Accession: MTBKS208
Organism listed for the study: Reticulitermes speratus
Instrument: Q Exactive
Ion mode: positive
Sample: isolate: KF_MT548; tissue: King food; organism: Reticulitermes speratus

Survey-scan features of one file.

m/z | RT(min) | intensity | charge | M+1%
416.374 | 39.96 | 2.7e4 | - | -
287.168 | 39.96 | 2.1e4 | - | -
379.014 | 40.00 | 1.0e5 | - | -
528.904 | 40.00 | 9.5e4 | - | -
581.830 | 40.00 | 7.8e4 | - | -
304.225 | 40.00 | 5.1e4 | - | -
304.287 | 40.06 | 2.9e4 | - | -
292.845 | 40.12 | 3.3e4 | - | -
334.222 | 40.12 | 2.2e4 | - | -
760.622 | 40.15 | 6.3e4 | 1 | 53
304.198 | 40.15 | 6.1e4 | - | -
614.484 | 40.19 | 3.1e4 | - | -
526.758 | 40.19 | 2.4e4 | - | -
614.572 | 40.30 | 6.1e4 | - | -
635.502 | 40.30 | 5.7e4 | 1 | 44
304.203 | 40.30 | 3.5e4 | - | -
480.834 | 40.30 | 2.3e4 | - | -
698.256 | 40.30 | 2.3e4 | - | -
453.809 | 40.36 | 1.0e5 | - | -
378.978 | 40.36 | 7.6e4 | - | -
304.189 | 40.36 | 7.3e4 | - | -
295.152 | 40.36 | 2.2e4 | - | -
461.807 | 40.36 | 2.1e4 | - | -
304.298 | 40.39 | 4.7e4 | - | -
305.236 | 40.39 | 3.3e4 | - | -
267.159 | 40.39 | 2.1e4 | - | -
468.305 | 40.42 | 2.2e4 | - | -
478.178 | 40.42 | 2.1e4 | - | -
304.198 | 40.45 | 8.5e4 | - | -
645.544 | 40.45 | 5.6e4 | - | -
287.208 | 40.45 | 3.7e4 | - | -
416.793 | 40.45 | 3.0e4 | - | -
662.732 | 40.45 | 2.5e4 | - | -
388.254 | 40.45 | 2.4e4 | - | -
287.272 | 40.45 | 2.4e4 | - | -
305.305 | 40.45 | 2.2e4 | - | -
393.066 | 40.48 | 5.0e4 | - | -
401.262 | 40.48 | 3.2e4 | - | -
369.125 | 40.48 | 2.5e4 | - | -
354.816 | 40.48 | 2.5e4 | - | -
